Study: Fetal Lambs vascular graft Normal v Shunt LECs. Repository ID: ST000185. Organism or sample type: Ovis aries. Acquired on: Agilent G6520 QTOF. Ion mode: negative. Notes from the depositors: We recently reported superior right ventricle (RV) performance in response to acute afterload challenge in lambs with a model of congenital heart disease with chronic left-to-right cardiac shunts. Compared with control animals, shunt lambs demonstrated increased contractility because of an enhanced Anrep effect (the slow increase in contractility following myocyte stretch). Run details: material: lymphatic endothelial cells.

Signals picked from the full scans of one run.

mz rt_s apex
235.002 1930 3.7e3
235.033 1930 2.9e3
233.045 1930 1.9e3
866.006 1930 1.7e3
207.009 1931 6.4e3
300.991 1931 4.0e3
193.033 1931 2.0e3
244.966 1933 3.8e3
284.267 1933 1.7e3
59.014 1934 2.7e3
193.029 1937 2.1e3
240.969 1938 9.8e3
281.248 1938 9.7e3
983.994 1938 5.1e3
176.045 1939 2.7e3
305.218 1941 1.9e3
966.000 1942 6.0e4
982.993 1942 2.6e4
955.971 1942 1.8e4
996.010 1942 7.2e3
957.969 1942 6.5e3
1015.984 1942 4.0e3
1031.979 1942 2.7e3
304.987 1942 2.0e3
978.977 1942 1.8e3
175.067 1945 2.0e4
154.968 1947 5.9e3
157.145 1947 2.6e3
136.957 1947 1.9e3
474.843 1952 1.8e3
396.860 1954 1.9e3
256.236 1960 2.2e3
227.201 1960 2.1e3
305.215 1966 1.7e3
302.986 1969 2.1e3
235.002 1970 3.5e3
249.012 1993 8.6e3
410.856 1999 1.7e3
192.993 2000 2.1e3
233.045 2012 2.0e3
305.218 2015 1.7e3
194.889 2016 1.7e3
302.989 2019 2.4e3
235.009 2026 4.1e3
227.201 2028 1.8e3
141.016 2036 2.1e3
193.033 2039 1.9e3
232.926 2047 2.5e3
282.252 2047 2.1e3
249.016 2052 7.2e3
305.215 2052 1.7e3
249.012 2061 8.0e3
235.010 2061 4.3e3
193.032 2072 1.9e3
179.016 2073 2.9e3
235.011 2079 3.9e3
282.250 2082 1.7e3
235.003 2092 3.8e3
235.033 2092 2.8e3
193.036 2095 1.9e3
